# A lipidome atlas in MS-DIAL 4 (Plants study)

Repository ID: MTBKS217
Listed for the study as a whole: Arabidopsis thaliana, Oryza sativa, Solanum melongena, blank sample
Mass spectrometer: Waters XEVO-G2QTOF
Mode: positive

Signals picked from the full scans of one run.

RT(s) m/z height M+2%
262 551.421 2.3e3 -
262 882.652 1.8e3 -
262 552.425 1.5e3 -
262 1486.091 1.4e3 -
262 765.531 1.3e3 -
262 188.957 1.2e3 -
262 815.554 9.8e2 -
262 147.933 9.6e2 -
262 601.522 5.0e2 -
264 715.523 1.4e3 -
264 765.610 7.4e2 -
266 454.460 2.5e3 -
266 924.529 1.7e3 -
266 444.414 8.8e2 -
269 580.496 2.6e3 -
269 886.480 1.8e3 -
271 969.589 8.7e2 -
271 894.657 7.7e2 -
271 887.546 7.5e2 -
271 571.448 6.7e2 -
273 570.433 2.6e3 -
273 688.489 4.9e2 -
273 602.442 4.3e2 -
274 190.956 1.1e3 -
274 922.691 7.4e2 -
274 809.582 7.3e2 -
274 964.594 2.9e2 -
276 778.535 2.5e3 -
276 703.561 4.3e2 -
276 151.095 3.8e2 -
278 783.560 1.9e3 -
278 484.457 8.3e2 -
278 228.195 3.4e2 -
281 595.512 2.4e3 -
281 512.481 1.6e3 -
281 423.451 1.1e3 -
281 111.090 6.2e2 -
281 826.646 5.7e2 -
281 452.452 5.7e2 -
281 947.598 5.1e2 -
283 715.506 9.0e2 -
283 393.291 5.0e2 -
283 114.090 4.6e2 -
283 338.333 3.5e2 -
285 929.496 1.5e3 -
285 763.603 1.4e3 -
285 714.494 9.9e2 -
285 103.113 5.4e2 -
285 690.505 3.9e2 -
285 444.399 3.0e2 -
287 887.564 1.9e3 -
287 792.565 3.7e2 -
287 746.608 3.4e2 -
289 313.273 1.9e3 -
289 472.430 1.3e3 -
289 802.655 9.1e2 -
289 503.408 8.5e2 -
289 419.315 5.8e2 -
289 734.576 4.7e2 -
290 842.586 1.9e3 -
290 188.958 1.2e3 -
290 816.558 9.9e2 -
290 804.623 7.8e2 -
292 846.671 1.5e3 -
292 747.619 1.0e3 -
292 596.540 7.8e2 -
292 713.495 4.1e2 -
294 747.579 1.5e3 -
294 848.672 1.2e3 -
294 622.532 1.1e3 -
294 618.500 1.0e3 -
294 663.577 9.0e2 -
294 765.608 8.3e2 -
294 748.613 7.6e2 -
296 473.398 2.6e3 -
296 550.412 2.0e3 -
296 897.681 1.6e3 -
296 746.582 9.1e2 -
296 898.672 6.4e2 -
296 199.169 5.4e2 -
296 796.612 3.7e2 -
296 704.576 3.5e2 -
296 601.529 3.2e2 -
298 618.524 2.1e3 -
298 1052.613 1.5e3 -
298 822.648 1.3e3 -
298 571.445 5.7e2 -
298 824.669 5.3e2 -
298 371.315 4.6e2 -
298 708.591 3.8e2 -
298 156.140 3.2e2 -
299 778.632 2.5e3 -
299 800.662 2.4e3 -
299 584.525 1.8e3 -
299 905.553 1.3e3 -
299 610.579 1.2e3 -
299 817.649 1.1e3 -
299 888.575 9.8e2 -
299 449.344 9.3e2 -
299 712.487 8.9e2 -
299 869.534 6.3e2 -
299 772.592 6.2e2 -
299 567.423 5.1e2 -
299 905.506 4.1e2 -
299 997.623 3.9e2 -
299 747.604 3.9e2 -
300 790.631 2.4e3 -
300 924.707 1.9e3 -
300 149.024 1.2e3 -
300 129.103 9.8e2 -
300 870.651 9.5e2 -
300 251.183 6.6e2 -
300 700.635 6.5e2 -
300 889.525 5.0e2 -
300 195.124 3.3e2 -
300 702.592 3.2e2 -
300 170.130 1.9e3 -
300 827.687 1.7e3 -
300 779.536 7.5e2 -
300 167.035 6.3e2 -
300 228.197 5.2e2 -
300 799.641 4.5e2 -
300 118.087 3.3e2 -
300 713.509 2.8e2 -
301 279.160 1.4e3 -
301 848.657 8.4e2 -
301 913.527 4.5e2 -
301 889.510 4.5e2 -
301 241.204 4.0e2 -
301 444.405 3.5e2 -
302 427.380 1.3e3 -
302 791.631 1.1e3 -
302 844.603 1.0e3 -
302 672.593 8.4e2 -
302 665.513 7.6e2 -
302 870.610 6.2e2 -
302 199.174 5.8e2 -
302 998.622 5.1e2 -
302 392.286 2.1e3 -
302 1015.741 2.1e3 -
302 569.430 1.7e3 -
302 171.150 8.8e2 -
302 121.122 5.7e2 -
302 597.469 4.9e2 -
302 1187.813 4.7e2 -
302 808.544 3.7e2 -
302 666.599 2.3e3 -
302 853.643 1.8e3 -
302 870.672 9.3e2 -
302 591.511 7.6e2 -
302 912.547 5.1e2 -
302 844.689 1.9e3 -
302 998.719 1.5e3 -
302 570.521 1.0e3 -
302 712.494 9.0e2 -
302 690.511 7.5e2 -
302 925.529 4.0e2 -
303 636.521 1.6e3 -
303 598.438 1.1e3 -
303 393.292 8.5e2 -
303 779.543 7.9e2 -
303 869.655 7.2e2 -
303 111.091 6.2e2 -
303 872.686 4.5e2 -
303 661.553 1.8e3 -
303 853.661 1.3e3 -
303 570.510 9.3e2 -
303 763.614 7.9e2 -
303 549.488 5.5e2 -
303 668.592 4.3e2 -
303 139.042 3.8e2 -
304 783.582 1.2e3 -
304 777.626 8.1e2 -
304 785.568 5.5e2 -
304 716.509 4.6e2 -
304 710.478 4.4e2 -
304 871.652 4.3e2 -
305 762.636 2.5e3 -
305 1021.600 1.6e3 -
305 748.656 1.3e3 -
305 798.586 1.1e3 -
305 764.523 6.1e2 -
305 640.571 4.9e2 -
307 653.580 2.2e3 -
307 551.422 1.9e3 -
307 625.564 1.3e3 -
307 170.127 1.2e3 -
307 714.502 1.1e3 -
307 727.617 1.1e3 -
307 598.445 1.1e3 -
307 667.584 8.0e2 -
307 690.496 5.8e2 -
307 251.180 5.8e2 -
307 228.194 4.5e2 -
308 732.665 1.3e3 -
308 502.477 1.2e3 -
308 805.635 1.1e3 -
308 427.374 9.4e2 -
308 726.635 7.9e2 -
308 690.517 6.0e2 -
308 114.093 3.9e2 -
310 800.656 2.2e3 -
310 279.155 7.4e2 -
312 562.520 2.3e3 -
312 190.957 1.2e3 -
312 619.530 1.2e3 -
312 870.616 1.2e3 -
312 842.653 8.0e2 -
312 917.542 6.6e2 -
312 870.653 6.6e2 -
314 865.522 9.9e2 -
315 892.428 1.9e3 -
315 1573.134 1.5e3 -
315 601.518 8.6e2 -
317 1339.806 2.1e3 -
317 824.613 2.0e3 -
317 892.915 8.2e2 -
317 799.599 1.6e3 -
317 916.530 1.1e3 -
317 893.055 1.1e3 -
317 892.212 9.0e2 -
317 927.544 5.8e2 -
317 899.166 3.6e2 -
319 925.532 1.8e3 -
319 982.526 8.6e2 -
321 952.613 1.4e3 -
321 873.709 1.0e3 -
321 917.522 8.0e2 -
321 1018.770 6.7e2 -
324 952.571 2.1e3 -
324 756.553 2.1e3 -
324 778.543 1.0e3 -
324 759.573 8.9e2 -
326 554.515 1.7e3 -
326 732.670 6.6e2 -
326 111.090 5.4e2 -
326 710.474 4.0e2 -
327 392.286 2.3e3 -
327 385.344 2.0e3 -
327 552.508 1.9e3 -
327 367.338 1.6e3 -
327 147.931 1.3e3 -
327 569.430 1.2e3 -
327 279.161 9.9e2 -
327 313.276 5.9e2 -
327 715.513 5.4e2 -
327 151.096 4.7e2 -
327 368.333 3.8e2 -
327 765.624 3.5e2 -
329 976.733 1.6e3 -
329 748.618 1.4e3 -
329 121.125 4.6e2 -
329 338.343 3.2e2 -
331 869.675 1.7e3 -
331 798.665 1.3e3 -
331 799.655 6.6e2 -
333 691.504 5.8e2 -
333 393.285 4.3e2 -
335 790.669 1.0e3 -
337 915.525 2.5e3 -
337 603.535 2.1e3 -
337 424.792 1.3e3 -
337 757.556 9.4e2 -
337 909.544 5.7e2 -
337 806.529 4.4e2 -
339 1457.035 1.5e3 -
339 424.797 1.2e3 -
339 114.092 4.5e2 -
341 759.576 1.4e3 -
341 670.548 9.9e2 -
341 908.514 9.5e2 -
341 581.532 9.0e2 -
341 629.535 6.7e2 -
341 685.521 6.3e2 -
342 998.744 2.7e3 -
342 551.426 2.5e3 -
342 706.630 2.2e3 -
342 170.126 1.7e3 -
342 915.563 1.6e3 -
342 780.561 1.5e3 -
342 782.559 1.1e3 -
342 712.492 1.0e3 -
342 1192.843 8.4e2 -
342 688.486 6.4e2 -
345 652.592 1.1e3 -
345 171.149 8.9e2 -
345 861.636 6.3e2 -
345 118.086 3.8e2 -
345 991.652 3.3e2 -
346 817.675 2.7e3 -
346 626.560 4.7e2 -
346 103.112 3.1e2 -
346 371.311 2.8e2 -
348 815.623 2.6e3 -
348 840.658 2.0e3 -
348 427.377 1.0e3 -
348 765.610 8.2e2 -
348 765.535 3.7e2 -
348 593.538 2.8e2 -
349 710.665 2.1e3 -
349 896.690 1.9e3 -
349 878.729 1.5e3 -
349 627.579 1.5e3 -
349 426.304 7.3e2 -
349 506.454 6.8e2 -
349 670.621 5.6e2 -
349 426.798 2.9e2 -
351 759.560 8.9e2 -
353 784.658 1.8e3 26
353 111.093 7.0e2 -
353 575.510 5.7e2 -
354 778.531 1.3e3 -
354 714.503 1.3e3 -
354 425.798 1.2e3 -
354 615.567 9.4e2 -
354 582.536 9.3e2 -
354 424.791 6.2e2 -
354 419.312 4.6e2 -
355 835.645 2.6e3 -
355 778.014 8.8e2 -
355 151.098 5.1e2 -
355 1021.796 4.2e2 -
355 710.491 3.8e2 -
357 685.642 2.1e3 -
357 766.529 9.7e2 -
357 780.548 9.3e2 -
357 882.726 9.0e2 -
357 782.563 6.3e2 -
358 694.654 8.1e2 -
358 190.956 7.3e2 -
358 908.736 7.3e2 -
358 654.582 5.4e2 -
358 139.123 4.3e2 -
360 862.662 2.6e3 -
360 448.837 1.6e3 -
360 129.102 8.3e2 -
360 759.584 6.4e2 -
362 606.548 1.7e3 -
362 757.550 6.9e2 -
362 908.707 4.1e2 -
365 823.655 2.6e3 -
365 577.531 1.3e3 -
365 712.500 1.2e3 -
365 608.560 1.2e3 -
365 868.675 7.3e2 -
365 883.735 6.9e2 -
365 713.494 5.3e2 -
367 1458.947 1.5e3 -
367 931.631 7.8e2 -
369 587.501 2.6e3 -
369 1029.771 2.5e3 -
369 593.275 2.2e3 -
369 906.720 8.0e2 -
369 873.063 4.8e2 -
369 691.505 4.0e2 -
370 872.312 2.3e3 -
370 876.569 2.0e3 -
370 785.664 1.7e3 -
370 871.181 1.5e3 -
370 909.529 1.1e3 -
370 712.487 1.0e3 -
370 873.774 6.7e2 -
370 716.507 5.6e2 -
372 618.581 2.1e3 -
372 766.615 1.2e3 -
372 910.752 4.7e2 -
372 916.563 3.2e2 -
374 190.959 1.3e3 -
374 839.659 1.3e3 -
374 715.507 6.0e2 -
374 898.710 5.8e2 -
376 552.541 2.0e3 -
376 419.315 8.1e2 -
376 688.487 5.6e2 -
376 979.759 5.1e2 -
379 978.773 1.8e3 -
379 908.524 8.3e2 -
379 896.542 6.6e2 -
379 765.523 4.3e2 -
381 621.583 2.6e3 -
381 907.516 8.3e2 -
381 892.537 7.3e2 -
381 1004.780 7.1e2 -
381 698.644 6.8e2 -
381 601.556 6.4e2 -
381 716.523 5.6e2 -
381 713.503 5.4e2 -
383 427.383 1.9e3 -
383 714.506 1.4e3 -
383 536.432 6.3e2 -
383 191.181 6.0e2 -
383 556.452 3.8e2 -
385 748.610 2.0e3 -
385 766.652 5.0e2 -
385 627.555 3.5e2 -
386 885.746 2.7e3 -
386 632.598 1.7e3 -
386 643.604 1.2e3 -
386 607.563 1.2e3 -
386 111.089 7.5e2 -
